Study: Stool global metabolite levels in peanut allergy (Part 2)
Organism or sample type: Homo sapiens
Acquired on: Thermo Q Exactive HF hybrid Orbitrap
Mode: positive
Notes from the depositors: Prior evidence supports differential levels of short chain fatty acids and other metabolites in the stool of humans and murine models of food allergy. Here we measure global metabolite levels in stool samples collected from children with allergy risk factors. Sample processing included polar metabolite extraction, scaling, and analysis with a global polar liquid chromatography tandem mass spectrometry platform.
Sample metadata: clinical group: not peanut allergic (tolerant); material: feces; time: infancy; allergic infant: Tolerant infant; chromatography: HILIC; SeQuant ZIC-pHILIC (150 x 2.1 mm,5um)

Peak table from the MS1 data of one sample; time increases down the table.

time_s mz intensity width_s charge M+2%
169 312.325 1.8e5 21 1 -
169 394.134 1.7e5 15 1 -
169 362.343 1.4e5 17 1 -
169 334.312 9.0e4 12 - -
171 326.306 5.0e5 15 1 -
171 380.117 4.1e5 12 1 -
171 101.060 3.1e5 18 - -
171 339.344 1.3e5 23 1 -
171 329.324 1.2e5 12 - -
171 347.247 1.2e5 18 - -
173 284.295 5.5e5 14 1 -
173 318.300 3.2e5 18 1 -
173 283.263 2.8e5 15 1 -
173 300.699 1.8e5 15 - -
173 394.131 1.5e5 17 1 -
173 105.070 1.3e5 7 - -
173 354.336 1.2e5 17 1 -
175 316.285 4.7e5 14 1 -
175 276.217 4.6e5 15 - -
175 318.301 3.9e5 17 1 -
175 281.247 2.3e5 15 - -
175 312.327 2.1e5 18 1 -
175 293.191 1.7e5 16 2 -
175 299.139 1.6e5 25 - -
175 111.045 1.3e5 16 - -
175 368.115 1.1e5 13 - -
175 299.257 1.1e5 12 - -
175 368.118 9.9e4 10 - -
175 270.278 9.0e4 18 - -
175 315.194 9.0e4 7 - -
176 297.243 7.0e5 18 1 -
176 276.218 5.8e5 11 - -
176 277.217 4.4e5 16 1 -
176 328.249 4.1e5 16 1 -
176 316.136 4.0e5 15 1 -
176 307.217 3.7e5 18 - -
176 293.211 3.6e5 14 - -
176 351.182 2.6e5 15 1 -
176 281.249 2.3e5 18 - -
176 354.100 2.2e5 15 - -
